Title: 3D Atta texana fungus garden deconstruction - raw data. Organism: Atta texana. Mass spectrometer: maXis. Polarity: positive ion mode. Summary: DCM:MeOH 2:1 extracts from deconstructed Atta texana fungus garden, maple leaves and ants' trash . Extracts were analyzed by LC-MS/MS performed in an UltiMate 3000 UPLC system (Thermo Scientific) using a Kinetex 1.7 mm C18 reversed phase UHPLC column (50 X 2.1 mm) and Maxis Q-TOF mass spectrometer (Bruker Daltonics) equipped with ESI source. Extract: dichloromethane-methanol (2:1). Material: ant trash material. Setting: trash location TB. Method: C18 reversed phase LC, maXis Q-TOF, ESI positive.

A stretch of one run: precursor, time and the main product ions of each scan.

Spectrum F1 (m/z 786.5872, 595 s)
strong (>30%): 786.5828
medium (5-30%): 133.0995 173.1510 195.0039 246.1475 411.3632 674.4507 675.4580 680.5347 784.5630
weak (<5%): 97.1047 101.0693 175.1019 203.1764 205.1970 208.1032 217.1633 225.0883 251.1800 269.2289 279.1808 297.1056 299.1146 331.2674 339.3073 396.2716 412.3735 427.3074 464.2206 522.3887 523.3772 563.3448 631.4568 673.4625 730.5377 783.6055

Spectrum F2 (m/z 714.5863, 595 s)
strong (>30%): 221.0439 241.0694
medium (5-30%): 107.0886 149.0582 151.0786 163.1491 167.0709 169.0500 169.0823 179.0671 193.0518 195.0604 197.0809 223.0633 239.0513 242.0750 297.1333 313.1256
weak (<5%): 97.0329 135.1154 141.0507 170.0505 189.1621 222.0473 224.0679 235.1333 237.1158 240.0522 241.1921 243.0753 251.1223 257.0703 259.0772 260.0869 314.1318 425.2552

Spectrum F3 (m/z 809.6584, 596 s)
strong (>30%): 246.1476 290.1375 336.1444
medium (5-30%): 125.0593 169.0518 218.1656 244.1318 247.1467 262.1441 274.1331 279.0831 291.1478 292.1570 316.1165 318.1284 334.1283 337.1510 352.1428 354.1491 392.2083 393.2110 424.2697 554.4008 809.6663
weak (<5%): 102.1205 113.0933 204.1809 242.1911 263.2010 338.1514 350.1833 365.2614 368.2138 410.2097 480.3261 539.2534

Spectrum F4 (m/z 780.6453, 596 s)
strong (>30%): 391.2569 409.2693 521.3923
medium (5-30%): 233.1256 246.1486 279.1323 290.1374 297.1416 336.1419 363.2681 381.2720 392.2608 410.2696 493.3991 522.3997 623.4605 651.5337 735.5854 736.5826
weak (<5%): 169.0533 234.1324 251.1402 280.1360 318.1283 335.2694 364.2686 392.2050 423.3549 523.4057 539.4064 540.4061 577.4644 652.5400 653.5368 737.5947 760.6100

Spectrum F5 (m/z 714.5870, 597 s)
strong (>30%): 169.0507 221.0427 223.0602 239.0523 241.0718
medium (5-30%): 167.0665 169.0867 179.0332 191.1784 195.0032 195.0651 197.0778 213.1617 222.0539 224.0567 242.0708 243.0738 257.0656 259.0784 295.1212 297.1336 313.1265 315.1407 405.3479 425.2535 433.3020 435.3369
weak (<5%): 127.0769 151.0415 198.0849 213.0756 282.2694 285.2179 298.1385 379.3375 650.5610

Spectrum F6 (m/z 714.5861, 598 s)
strong (>30%): 239.0529 241.0697
medium (5-30%): 141.0571 149.0589 167.0705 169.0481 179.0341 193.0491 195.0024 195.0643 197.0808 221.0428 223.0592 233.1925 240.0627 242.0698 257.0694 259.0822 295.1177 297.1311 313.1243 405.3566 423.3615 433.3138 712.5685
weak (<5%): 125.0967 151.0780 189.1629 196.0708 213.0781 217.1924 296.1186 315.1383 376.3279 406.3513 425.2536

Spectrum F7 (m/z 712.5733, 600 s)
strong (>30%): 239.0537 241.0702
medium (5-30%): 145.1020 149.0587 169.0468 175.1449 176.1567 177.0513 188.1499 189.1636 191.1764 193.0475 193.1593 195.0673 197.0731 205.1604 208.1745 217.1604 221.0424 223.0611 223.1729 227.1798 235.1536 240.0582 241.1915 264.2254 295.1275 405.3532 406.3615 407.2446 421.3405 422.3500 433.3145 553.3547 669.5056 709.5930

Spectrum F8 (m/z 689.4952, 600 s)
strong (>30%): 689.4914
medium (5-30%): 264.1579 577.3581 578.3912 579.3761 673.5564 686.5458
weak (<5%): 105.0717 109.0664 110.1014 124.0827 135.0817 145.1033 147.1180 151.0723 155.0034 167.0815 173.1312 178.0674 181.1260 185.1392 201.1597 272.2377 353.1085 368.3842 411.3709 424.3606 465.2469 466.2636 467.2472 575.5166 578.3559

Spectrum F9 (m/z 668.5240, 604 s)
strong (>30%): 605.4572 606.4622 623.4714
medium (5-30%): 163.1104 311.1652 313.1796 321.1464 339.1582 357.1676 539.3729 577.4586 579.4782 587.4396 607.4594 624.4702
weak (<5%): 157.1002 179.0724 187.1410 211.2045 229.0894 239.1078 243.1028 275.2765 283.0945 293.2905 314.1904 340.1550 375.1826 521.3791 525.4292 540.3763 561.4681 580.4883 588.4573 625.4675 668.5333

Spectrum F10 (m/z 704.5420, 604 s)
strong (>30%): 190.1206 245.1175 286.1458 304.1564 322.1643 323.1674 350.1584 434.2869 462.2856
medium (5-30%): 135.0799 188.1073 217.1210 227.1055 235.1333 240.1389 263.1340 273.1201 276.1593 287.1469 305.1583 333.1553 388.2813 405.3438 416.2776 435.2859 436.2900 463.2952 464.2922 480.3023 546.4174 547.4226 574.4174 704.5520
weak (<5%): 226.1247 262.1439 291.1243

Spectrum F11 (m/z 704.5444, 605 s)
strong (>30%): 190.1230 245.1170 286.1425 304.1550 322.1639 350.1615 434.2881 462.2832 704.5454
medium (5-30%): 188.1087 191.1288 217.1258 227.1074 240.1315 258.1474 262.1447 263.1212 268.1384 276.1582 281.1364 287.1492 305.1562 323.1689 324.1674 351.1590 368.1651 388.2787 416.2792 435.2913 463.2944 480.3006 495.2643 546.4221 574.4025 592.4135 593.4198

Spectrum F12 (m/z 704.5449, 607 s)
strong (>30%): 190.1223 286.1432 304.1544 322.1648 350.1596 434.2881 462.2832
medium (5-30%): 188.1073 226.1215 227.1043 245.1181 262.1425 263.1266 276.1602 281.1386 287.1493 305.1574 323.1673 332.1471 351.1636 416.2779 435.2941 463.2911 480.2920 546.4170 592.4164 704.5407
weak (<5%): 235.1294 240.1389 246.1180 258.1452 277.1691 388.2817 547.4120 574.4041 575.4109

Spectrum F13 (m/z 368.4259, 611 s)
strong (>30%): 368.4255
medium (5-30%): 182.0249
weak (<5%): 285.0125

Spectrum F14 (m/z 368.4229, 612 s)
strong (>30%): 368.4253
medium (5-30%): 109.1009
weak (<5%): 117.1114 183.1851

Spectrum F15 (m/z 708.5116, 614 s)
strong (>30%): 495.2659 551.3290 552.3326 607.3914 608.3953 663.4548
medium (5-30%): 439.2034 440.2061 496.2700 497.2707 553.3353 609.3970 664.4583 665.4611
weak (<5%): 383.1412

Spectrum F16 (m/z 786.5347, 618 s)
strong (>30%): 124.0870
medium (5-30%): 125.0819 175.1471 184.0721 187.1541 495.2649 551.3134 607.3882 608.4166 609.4039 717.5804
weak (<5%): 109.0664 122.0954 123.0861 125.1114 136.1211 147.1174 151.0745 157.1052 159.1160 173.1001 195.0006 201.1658 203.1758 205.1909 223.1140 281.2467 344.2596 345.2451 382.2960 423.3576 474.2954 544.4360 663.4623 664.4499 782.5973

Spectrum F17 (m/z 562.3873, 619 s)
strong (>30%): 296.0918 562.3891
medium (5-30%): 153.0934 174.0947 191.1444 197.1382 254.0822 283.1527 284.0811 294.1118 297.0801 298.0896 298.1123 380.1888 546.3948 559.5237 560.5294 560.5898

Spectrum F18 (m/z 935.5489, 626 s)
strong (>30%): 503.2458 534.2573 579.2592 638.2667 935.5508
medium (5-30%): 448.2202 449.2756 465.2227 476.2566 477.2653 480.2473 493.2209 504.2401 505.2445 506.2698 519.2293 521.2477 535.2670 536.2767 537.2473 551.2611 552.2347 553.2438 565.2442 580.2603 607.2386 625.2574 626.2744 639.2733 640.2634 667.2731 735.3237 831.5485 917.5463
weak (<5%): 554.2524 919.5486

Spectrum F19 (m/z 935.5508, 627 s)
strong (>30%): 503.2416 504.2498 534.2626 579.2516 638.2701 935.5540
medium (5-30%): 217.1600 420.2235 423.2591 465.2195 466.2308 478.2379 492.1931 493.2140 493.2566 506.2725 507.2667 535.2714 537.2819 538.2463 551.2614 552.2475 565.2418 580.2599 607.2514 609.2709 620.2610 625.2645 639.2775 640.2782 667.2759 697.2582 735.3385 917.5370 918.5554 919.5269

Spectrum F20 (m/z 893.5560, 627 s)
strong (>30%): 539.2401
medium (5-30%): 540.2413 541.2383 551.2238 583.2244 611.2530 612.2498 615.2565 616.2569 617.2502 890.5484 893.5444
weak (<5%): 432.0113 535.2455 552.2307 570.2272 571.2910 613.2427 889.5439 891.5554

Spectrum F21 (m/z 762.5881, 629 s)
strong (>30%): 762.5897
medium (5-30%): 107.0819 162.1137 164.0087 186.0858 187.1121 205.1161 217.1241 221.1552 280.1519 288.1204 319.2200 336.2133 337.2175 380.2170 394.3045 411.3767 446.3947 448.3428 449.3506 476.3614 481.3797 494.3524 495.3383 520.3317 538.3298 604.4551 606.4595 607.4598 608.4792 650.4596 651.4651 660.5153 661.5374 759.5925 760.5966

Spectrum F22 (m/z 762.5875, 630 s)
strong (>30%): 762.5894
medium (5-30%): 174.9898 280.1627 288.1227 336.2176 344.1842 380.2077 381.2126 392.2808 410.1937 436.2112 437.3471 439.3563 448.3441 449.3372 481.2177 489.2826 493.3390 494.3488 520.3237 521.3238 604.4525 605.4490 606.4772 650.4594 759.6071
weak (<5%): 102.1280 164.0088 206.0967 261.1081 291.1371 324.3286 364.2064 447.3538 476.3602 504.4060

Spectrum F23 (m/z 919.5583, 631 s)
strong (>30%): 563.2625 578.2874 622.2773 901.5469 919.5566
medium (5-30%): 476.2547 477.2635 478.2666 491.2453 492.2439 503.2414 504.2489 505.2613 506.2649 507.2680 518.2327 519.2742 531.2391 534.2592 535.2332 535.2664 536.2397 549.2475 564.2684 579.2902 591.2577 592.2637 604.2658 605.2692 609.2704 623.2817 639.2825 651.2841 652.2804 902.5507 903.5566

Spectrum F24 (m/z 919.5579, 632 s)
strong (>30%): 506.2643 563.2628 578.2883 622.2757 919.5553
medium (5-30%): 477.2659 478.2633 491.2409 492.2477 503.2453 504.2477 505.2580 507.2682 518.2299 519.2307 519.2727 520.2474 534.2586 535.2424 536.2388 549.2420 550.2519 564.2687 579.2891 580.2851 591.2592 592.2642 604.2676 607.2486 609.2628 623.2819 639.2789 651.2764 901.5425 902.5488 903.5522

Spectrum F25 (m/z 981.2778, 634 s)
strong (>30%): 167.0545 225.0414 239.0970 299.0634 300.0640 301.0572 355.0690 356.0714 359.0277 429.0906
medium (5-30%): 149.0431 168.0523 169.0516 221.0831 226.0391 227.0362 240.0938 241.0919 281.0517 295.1050 296.1058 302.0604 313.1118 357.0691 360.0250 361.0269 373.0886 415.0418 416.0347 417.0325 430.0916 431.0905 447.1032 503.1107 504.1122 505.1112

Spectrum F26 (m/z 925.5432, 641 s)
strong (>30%): 542.2299 597.2477 628.2621 925.5398
medium (5-30%): 482.2014 527.2049 528.2086 537.2227 538.2197 539.2342 540.2496 541.2195 543.2339 551.2339 552.2496 555.2233 568.2383 570.2531 583.2632 584.2592 591.2548 592.2693 593.2689 598.2393 599.2592 627.2504 629.2702 645.2123 645.2666 677.2968 679.3054 907.5286 908.5433 909.5419 921.5630 922.5782

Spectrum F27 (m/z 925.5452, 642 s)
strong (>30%): 527.2010 542.2275 597.2485 627.2558 628.2626 907.5355 925.5447
medium (5-30%): 528.2100 537.2391 538.2289 539.2421 540.2552 541.2218 543.2281 551.2358 552.2369 555.2339 569.2546 570.2598 583.2700 595.2235 598.2488 599.2535 629.2678 630.2649 657.2745 908.5271 909.5308
weak (<5%): 483.2098 544.2263 554.2095 593.2758 614.2684 656.2512 921.5764 922.5621

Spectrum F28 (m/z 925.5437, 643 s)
strong (>30%): 542.2260 543.2297 597.2556 598.2554 627.2571 628.2628 907.5296 925.5430
medium (5-30%): 175.1114 515.2267 527.2021 528.2067 533.2654 538.2587 539.2474 540.2414 541.2161 544.2285 551.2386 552.2532 554.2361 568.2186 570.2516 581.2307 582.2256 583.2748 629.2698 630.2767 631.2621 645.2605 647.1658 657.2817 697.3203 908.5397 909.5406 921.5684

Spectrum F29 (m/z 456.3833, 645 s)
strong (>30%): 190.0848 456.3833
medium (5-30%): 191.0926
weak (<5%): 150.0892 192.1034 263.1596

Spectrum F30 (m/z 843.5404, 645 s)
strong (>30%): 503.2407 565.2425 566.2422
medium (5-30%): 149.1243 249.0717 423.3633 504.2439 521.2499 839.6618 840.6330 843.5400
